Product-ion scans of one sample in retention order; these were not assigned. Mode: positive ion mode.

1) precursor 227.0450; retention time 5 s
(163.0025,100),(144.9917,40),(84.9597,38),(98.9864,14),(116.9972,11),(113.9635,11),(181.0131,11),(111.0916,8),(135.0075,8),(102.9701,8),(163.9405,7),(101.9863,7),(186.0187,6),(90.9768,4),(119.9970,3),(161.9689,3),(128.9502,2),(157.9925,2),(186.9566,2),(72.9376,2),(181.9511,2),(59.0610,2),(139.9881,2),(146.9617,2),(156.9922,2),(120.9807,2),(109.9034,2),(125.0952,2)

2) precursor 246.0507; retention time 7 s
(163.0025,100),(144.9918,55),(84.9597,24),(177.9672,16),(116.9969,12),(205.0244,11),(186.0180,10),(98.9863,10),(181.0132,7),(101.9860,7),(61.0400,7),(124.0867,6),(102.9703,3),(132.9691,3),(182.9712,3),(195.9764,3),(205.9622,2),(90.9477,2),(135.0075,2),(180.9760,2),(164.0062,2),(154.0717,2),(136.0460,2),(83.0214,2)

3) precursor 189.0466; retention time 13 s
(147.0249,100),(165.0356,23),(148.0259,19),(149.0222,17),(119.0301,16),(129.0143,10),(170.0409,10),(137.0406,7),(166.0365,4),(167.0331,4),(161.0520,4),(101.0195,3),(120.0310,3),(171.0424,2),(179.0622,2),(121.0274,2),(172.0382,2),(131.0116,1),(138.0419,1),(130.0151,1),(142.0463,1)

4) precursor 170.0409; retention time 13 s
(128.0191,100),(147.0245,31),(130.0165,21),(129.0206,18),(146.0297,18),(100.0242,13),(110.0086,13),(119.0299,12),(151.0351,10),(148.0265,9),(165.0355,8),(137.0405,6),(105.0032,5),(118.0348,4),(82.0139,4),(86.9926,4),(170.0407,3),(102.0218,3),(83.0604,3),(112.0061,2),(153.0324,2),(120.0315,2),(111.0094,2),(152.0366,2),(102.0549,2),(101.0257,2),(68.9833,2),(101.0198,2)

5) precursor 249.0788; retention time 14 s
(147.0249,100),(189.0467,74),(161.0518,30),(165.0356,20),(148.0259,15),(129.0143,14),(190.0477,14),(179.0623,12),(170.0409,7),(119.0300,7),(207.0573,6),(162.0528,5),(143.0412,4),(137.0407,3),(166.0363,3),(180.0632,2),(130.0152,2),(184.0676,2),(118.0459,2),(101.0194,2),(171.0423,1),(230.0736,1),(208.0587,1)

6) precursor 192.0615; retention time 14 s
(128.0191,100),(110.0085,17),(129.0200,16),(146.0296,14),(151.0351,12),(100.0242,11),(82.0138,4),(86.9925,3),(105.0031,3),(118.0347,3),(111.0093,2),(147.0310,2),(152.0363,2),(68.9823,2),(101.0248,1)

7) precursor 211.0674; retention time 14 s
(147.0248,100),(165.0355,21),(148.0258,16),(129.0142,14),(170.0408,12),(119.0300,12),(137.0405,4),(101.0195,3),(166.0364,3),(171.0420,2),(130.0153,2),(120.0310,1),(188.0513,1)

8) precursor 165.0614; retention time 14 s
(100.0242,100),(147.0249,42),(118.0348,36),(102.0218,22),(101.0250,18),(82.0139,15),(123.0401,14),(120.0322,10),(119.0287,8),(148.0258,7),(141.0507,5),(83.0217,5),(137.0406,5),(119.0363,4),(84.0114,4),(129.0140,4),(124.0418,3),(125.0376,3),(83.0144,3),(124.0866,2),(142.0464,2),(143.0477,2),(61.0401,1),(82.9449,1),(160.0569,1)

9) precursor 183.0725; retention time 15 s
(142.0460,100),(160.0566,41),(114.8930,23),(119.0300,22),(143.0471,16),(117.9902,15),(119.9874,13),(136.0009,10),(137.0406,9),(137.9980,9),(165.0623,8),(161.0575,7),(124.0351,6),(101.0197,5),(125.0199,5),(183.0728,4),(143.0300,4),(61.0401,4),(120.0312,3),(137.0018,3),(100.0246,3),(161.0138,2),(141.0057,2),(118.9916,2),(98.9188,1),(80.9477,1),(82.9450,1),(96.9215,1)

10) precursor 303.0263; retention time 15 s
(261.0048,100),(218.9836,84),(80.9480,72),(233.0100,54),(98.9188,50),(112.8956,50),(219.9845,34),(262.0064,32),(114.8930,28),(234.0109,21),(234.9627,17),(190.9882,16),(200.9722,16),(242.9950,15),(96.9220,14),(284.0219,13),(122.9246,9),(243.1700,7),(241.9992,7),(285.0224,4),(275.0312,3),(260.8717,3),(214.9992,3),(220.9688,3),(256.0260,3),(119.9245,3),(143.0820,2),(191.9897,2)

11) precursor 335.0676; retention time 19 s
(187.0563,100),(275.0356,91),(293.0458,60),(231.0459,58),(159.0615,50),(203.0512,43),(189.0353,37),(161.0406,35),(177.0719,26),(119.0300,21),(215.0153,20),(114.0662,20),(294.0485,19),(188.0580,18),(213.0357,18),(169.0450,16),(276.0356,15),(249.0562,15),(233.0263,14),(229.0295,14),(145.0455,13),(316.0625,13),(185.0405,12),(160.0625,12),(232.0474,11),(210.0722,11),(163.0564,10),(137.0402,10)

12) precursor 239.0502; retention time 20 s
(105.0334,100),(180.0655,29),(161.0521,26),(179.0185,20),(197.0291,19),(179.0627,12),(61.0400,9),(90.0913,5),(162.0538,5),(220.0830,4),(126.0655,4),(148.9895,3),(178.0980,3),(220.0448,3),(83.0218,3),(136.0868,3),(136.9963,3),(118.9327,3),(203.1120,3),(140.0708,3),(72.0810,3),(196.0835,2),(88.0396,2),(136.0366,2),(53.9014,2),(60.0446,2)

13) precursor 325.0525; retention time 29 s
(149.0208,100),(194.1035,91),(325.0537,29),(284.1100,16),(150.0240,5),(194.0663,4),(199.0206,4),(126.0218,4),(248.0574,3),(181.0119,2),(137.9048,2),(160.0632,2),(142.1743,2),(54.0820,2)

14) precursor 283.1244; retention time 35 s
(242.0996,100),(283.1242,18),(243.1027,14),(123.0791,7),(112.0370,6),(153.0527,3),(195.1110,3),(224.0884,3),(114.0662,2),(151.8634,2),(266.1122,2),(91.8848,1),(152.0551,1)

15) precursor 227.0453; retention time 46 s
(163.0026,100),(144.9919,47),(84.9598,37),(186.0184,16),(98.9865,14),(116.9974,13),(181.0131,11),(102.9703,9),(101.9861,9),(135.0075,8),(141.1027,5),(211.1080,3),(163.9400,3),(161.9701,2),(114.0664,2),(119.9969,2),(84.0808,2),(125.9865,2),(100.0758,2),(181.9505,2),(143.9968,2),(134.9624,2),(186.9555,2),(72.9370,2),(125.0712,2),(140.1080,1),(184.8613,1),(61.0401,1)

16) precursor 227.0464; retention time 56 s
(163.0026,100),(144.9921,39),(84.9598,39),(98.9865,15),(116.9973,15),(186.0184,13),(181.0130,9),(210.1128,9),(135.0075,8),(102.9702,8),(101.9862,7),(163.9402,4),(186.9565,3),(164.0059,2),(111.0918,2),(181.9505,2),(181.0613,2),(205.8690,2),(163.9643,2),(211.1080,2),(96.9210,2),(124.0411,2)

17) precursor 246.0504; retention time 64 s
(163.0025,100),(144.9919,42),(84.9598,21),(206.0447,19),(177.9674,16),(181.0129,12),(186.0183,12),(205.0244,11),(124.0871,9),(98.9867,8),(116.9970,8),(178.0499,7),(61.0401,7),(102.9699,4),(135.0077,3),(177.0295,2),(205.9624,2),(195.9773,2),(101.9859,2),(164.0065,2),(180.9748,2),(84.0811,2),(56.0179,1),(66.9907,1)

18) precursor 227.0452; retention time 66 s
(163.0025,100),(144.9920,40),(84.9598,40),(186.0186,18),(98.9865,16),(116.9968,13),(135.0075,11),(181.0130,11),(101.9859,8),(102.9703,7),(61.0401,4),(163.9398,3),(119.9966,3),(186.9555,3),(204.0293,2),(151.0388,2),(200.0149,2),(125.9867,2),(161.9691,2),(56.9653,2)

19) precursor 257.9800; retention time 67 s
(199.1806,100),(84.0808,69),(154.1587,62),(214.1085,55),(188.1686,52),(195.0981,48),(196.0964,47),(58.9991,46),(182.8256,44),(66.9242,42),(57.9438,35)

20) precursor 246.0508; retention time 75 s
(163.0027,100),(144.9918,55),(84.9598,28),(186.0185,17),(177.9671,14),(98.9866,14),(165.0545,13),(205.0241,12),(206.0452,12),(116.9970,11),(181.0130,10),(135.0082,6),(178.0497,4),(101.9861,4),(90.9475,4),(102.9705,4),(205.9614,4),(159.0923,3),(61.0403,3),(119.9964,3),(120.0809,3),(124.0867,3),(217.7467,2),(90.9719,2),(202.2223,2),(201.0997,2),(55.0068,2)

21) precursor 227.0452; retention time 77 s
(163.0025,100),(144.9919,40),(84.9597,29),(186.0185,16),(98.9866,14),(116.9970,12),(181.0123,11),(135.0077,9),(102.9702,7),(101.9864,6),(186.9563,5),(163.9403,5),(181.9512,5),(105.0337,2),(128.9504,2),(163.0725,2),(61.0401,2),(158.0240,2),(143.9965,2),(209.1288,2),(117.9801,1),(135.9448,1),(157.9912,1),(125.9856,1),(125.0715,1),(149.1332,1),(140.0120,1),(73.0835,1)

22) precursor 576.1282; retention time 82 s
(397.0704,100),(254.0331,97),(210.0435,83),(236.0228,77),(192.0330,44),(327.1009,36),(415.0810,32),(398.0737,23),(228.0540,12),(438.0957,12),(259.0385,11),(233.0589,8),(255.0366,8),(105.0334,8),(277.0487,8),(416.0841,8),(353.0800,7),(237.0260,7),(211.0473,7),(328.1039,6),(218.0107,5),(272.0434,5),(180.0653,4),(345.1114,4),(193.0357,3),(358.0610,3),(439.0989,3),(56.9653,3)

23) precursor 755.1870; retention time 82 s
(397.0704,100),(254.0331,52),(236.0229,39),(415.0810,36),(210.0435,29),(327.1010,21),(398.0732,16),(192.0331,15),(438.0970,10),(353.0808,8),(416.0839,7),(259.0391,5),(328.1035,5),(255.0369,4),(345.1124,4),(228.0545,4),(237.0266,3),(218.0134,3),(272.0442,3),(277.0485,3),(233.0594,2),(358.0605,1),(371.0912,1),(235.9990,1)

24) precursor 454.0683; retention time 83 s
(325.0628,100),(118.0650,51),(326.0659,26),(343.0733,22),(208.0052,20),(105.0334,16),(413.0429,7),(268.0413,6),(119.0682,5),(344.0756,4),(251.9949,4),(226.0159,4),(121.0284,3),(209.9852,3),(341.0565,3),(182.9740,2),(414.0462,2),(369.0529,2),(327.0423,1),(106.0367,1),(130.0646,1),(269.0441,1),(209.0074,1)

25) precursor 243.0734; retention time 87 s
(202.0471,100),(105.0334,12),(203.0505,10),(106.0367,7),(107.0394,5),(149.0231,4),(182.0703,4),(102.0912,3),(243.0742,2),(121.0281,1),(181.0682,1),(180.0659,1),(123.1169,1),(76.0394,1)

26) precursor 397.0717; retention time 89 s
(144.0806,100),(217.0971,70),(105.0335,26),(145.0837,11),(180.0664,8),(218.0992,8),(298.9248,6),(218.0196,5),(61.0401,5),(94.0979,5)

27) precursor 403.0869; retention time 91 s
(224.0291,100),(61.0400,14),(225.0732,11),(225.0325,10),(105.0334,8),(162.0549,3),(134.0602,1),(383.0790,1)

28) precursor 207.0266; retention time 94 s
(84.9597,100),(143.9965,38),(125.9861,25),(162.0545,19),(102.9700,15),(111.0916,13),(61.0401,9),(167.0129,8),(120.9805,5),(178.0500,3),(162.0074,2),(84.0808,2),(166.0848,2),(165.1129,2),(183.0007,1),(207.0275,1),(148.1000,1),(95.0858,1),(146.0813,1),(169.0858,1),(104.0454,1),(156.1059,1),(83.0601,1),(87.0443,1)

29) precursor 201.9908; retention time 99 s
(61.0401,100),(162.0549,14),(132.9694,11),(105.0333,8),(116.9744,4),(160.9641,3),(192.0285,3),(178.9758,3),(121.0725,2),(83.0605,2),(71.0858,2),(121.1005,2),(105.9567,2),(107.0856,1),(150.9810,1),(103.0501,1)

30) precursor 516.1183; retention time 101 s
(250.0384,100),(268.0486,95),(292.0483,44),(206.0489,21),(273.0539,10),(348.0373,9),(251.0423,9),(323.0728,8),(516.1130,7),(91.0541,6),(232.0266,6),(199.0210,6),(408.0602,6),(252.7629,6),(276.7703,6),(91.9304,5),(98.0863,5),(58.9453,4)

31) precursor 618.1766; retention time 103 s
(425.1013,100),(268.0486,65),(206.0486,59),(250.0385,55),(426.1060,29),(355.1334,20),(224.0596,15),(337.1211,12),(273.0532,10),(269.0519,9),(291.0630,5),(307.0590,4),(251.0412,4),(356.1336,3),(268.0214,3),(381.1118,3),(232.0273,3),(207.0514,3),(188.0391,2),(615.0884,2),(91.0540,2)

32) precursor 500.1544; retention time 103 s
(307.0781,100),(199.0211,48),(216.0632,28),(308.0806,14),(353.0962,13),(131.0467,8),(257.9811,7),(91.0542,4),(181.0110,4),(222.0207,3),(194.0809,3),(356.0834,2),(322.2190,2),(152.9085,2),(192.0979,2),(51.9141,2)

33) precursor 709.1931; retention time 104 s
(268.0484,100),(250.0387,82),(292.0470,44),(516.1159,36),(408.0597,22),(425.1024,21),(291.0647,20),(206.0484,13),(348.0392,11),(273.0530,9),(232.0290,8),(251.0423,8),(293.0514,7),(91.0541,6),(101.0987,6),(173.7971,6),(612.1943,6),(228.9230,5),(147.8496,5),(100.0357,5),(344.0016,5),(282.9688,5)

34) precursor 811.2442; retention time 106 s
(425.1017,100),(268.0487,36),(426.1039,24),(250.0389,24),(206.0494,20),(355.1317,9),(273.0551,7),(337.1224,6),(425.1547,6),(323.9761,5),(274.3079,5),(142.1428,5),(583.5544,4)

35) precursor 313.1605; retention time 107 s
(313.1601,100),(268.0489,31),(250.0379,28),(206.0493,19),(105.0334,11),(291.0658,5),(61.0401,5),(224.0596,4),(91.0544,4),(134.0444,4),(232.0276,3),(257.2604,3),(92.0556,3),(111.0119,2),(64.9367,2)

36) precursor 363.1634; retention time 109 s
(363.1621,100),(305.1549,22),(85.0284,7),(164.0708,6),(61.0401,6),(122.0271,6),(188.0684,6),(294.9580,3),(357.9037,3),(172.8666,2)

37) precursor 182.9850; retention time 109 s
(61.0401,100),(113.9634,12),(181.0509,5),(131.9738,2),(72.0810,2),(141.9587,1),(54.9442,1)

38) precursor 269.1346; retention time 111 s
(269.1347,100),(227.1400,11),(181.1328,10),(228.2320,9),(84.0810,8),(61.0401,8),(131.0469,8),(223.1437,6),(78.0805,5)

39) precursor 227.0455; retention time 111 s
(163.0027,100),(144.9920,42),(84.9598,39),(186.0188,29),(163.9404,15),(98.9865,14),(181.0131,12),(181.9505,12),(116.9971,11),(101.9863,9),(186.9559,8),(102.9703,8),(135.0076,7),(61.0401,6),(128.9510,6),(156.0972,3),(125.9860,3),(143.9968,2),(164.0056,2),(163.9643,2),(119.9967,2),(146.9610,2),(107.0852,2),(105.9345,1),(140.0135,1),(204.0297,1),(225.0561,1),(121.1011,1)

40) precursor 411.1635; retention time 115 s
(411.1623,100),(371.0660,49),(284.0682,32),(61.0402,11),(157.0612,8),(108.0405,8),(365.8271,7),(377.2434,6),(149.9589,6),(105.8494,6),(185.9583,6),(106.0958,5),(65.8860,4)

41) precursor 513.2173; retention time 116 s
(239.1024,100),(211.1075,68),(157.0609,23),(257.9801,21),(257.1128,21),(240.1046,10),(129.0292,9),(266.0324,8),(301.0693,7),(164.0707,6),(212.1125,6),(179.0697,6),(395.4763,6),(454.1784,6),(201.9144,6),(54.9513,5),(83.9138,5),(275.1562,5),(271.9259,5)

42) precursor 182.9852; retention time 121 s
(61.0401,100),(153.0899,10),(113.9637,5),(126.0661,4),(81.0701,4),(124.0756,2),(167.1051,2),(109.0650,1),(181.0515,1),(98.0237,1),(131.9743,1)

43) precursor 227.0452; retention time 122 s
(163.0026,100),(144.9920,48),(84.9598,47),(186.0185,41),(163.9399,19),(116.9971,18),(98.9865,16),(186.9568,13),(101.9859,12),(181.9507,10),(135.0074,10),(181.0129,9),(210.1487,9),(83.0856,8),(146.9617,8),(128.9509,4),(125.9865,4),(102.9702,4),(111.0803,4),(61.0401,3),(204.9679,3),(204.0279,3),(163.0393,3),(169.9774,3),(163.9278,2),(119.9972,2),(120.9810,2),(186.1126,2)

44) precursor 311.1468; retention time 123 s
(311.1461,100),(61.0402,11),(293.1373,10),(174.0544,3),(158.0454,3),(90.0053,2),(107.0480,2),(68.9536,2)

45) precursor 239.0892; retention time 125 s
(105.0335,100),(239.0890,94),(180.0655,26),(61.0400,13),(89.0599,4),(177.9679,4),(121.1008,3),(210.0043,3),(105.0702,3)

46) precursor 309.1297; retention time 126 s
(309.1301,100),(269.1723,12),(201.1120,6),(61.0401,5),(130.0649,4),(269.1365,4),(291.1204,4),(96.1208,3)

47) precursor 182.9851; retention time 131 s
(61.0400,100),(181.0513,6),(131.9738,2),(113.9640,2),(100.0759,2),(139.0738,2),(110.0239,2),(123.0806,1),(119.0291,1),(159.9688,1),(87.9558,1),(95.0857,1),(156.1665,1),(72.0809,1),(167.0626,1)

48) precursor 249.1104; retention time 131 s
(120.0807,100),(166.0862,50),(162.0913,40),(61.0401,14),(208.0966,12),(121.0842,7),(249.1092,5),(163.0951,5),(167.0898,5),(90.0551,4),(188.0708,3),(91.0545,3),(84.9596,3),(190.0863,3),(143.9966,2),(107.0851,2),(83.0604,2),(149.0958,2),(167.1063,2),(161.0117,2),(209.1007,1),(135.1169,1),(100.8790,1),(98.1029,1),(131.0493,1)

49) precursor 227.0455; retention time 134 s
(163.0026,100),(144.9921,46),(186.0186,43),(84.9598,32),(98.9866,15),(163.9402,13),(186.9562,11),(116.9971,11),(181.9508,9),(83.0856,8),(135.0074,7),(186.1125,7),(181.0132,7),(128.9506,7),(61.0400,6),(102.9702,5),(204.0297,5),(125.9860,5),(76.0394,5),(101.9862,3),(105.9348,2),(117.9798,2),(140.0131,2),(204.9659,2),(169.9774,2),(146.9617,2),(55.9347,2),(227.0441,2)

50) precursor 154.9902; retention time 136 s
(114.0914,100),(114.0662,85),(114.0299,8),(115.0948,6),(102.0251,6),(56.0499,4),(106.0651,4),(115.0695,2),(115.0872,2),(113.9636,2),(79.0094,2),(86.0715,2),(115.0504,2),(115.0386,2),(87.0443,2),(86.0965,1),(74.0965,1),(113.0707,1)

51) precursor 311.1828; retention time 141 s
(311.1816,100),(61.0400,16),(271.1183,12),(211.0677,5),(174.2195,4)

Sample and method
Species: Rattus norvegicus
Acquired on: Q Exactive
Preparation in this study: Thermo Q Exactive, C18 reversed-phase UHPLC, positive polarity LC-MS/MS, 5 uL injection.
Method: C18 RP-UHPLC, Q Exactive, positive mode
Material: urine
Accession: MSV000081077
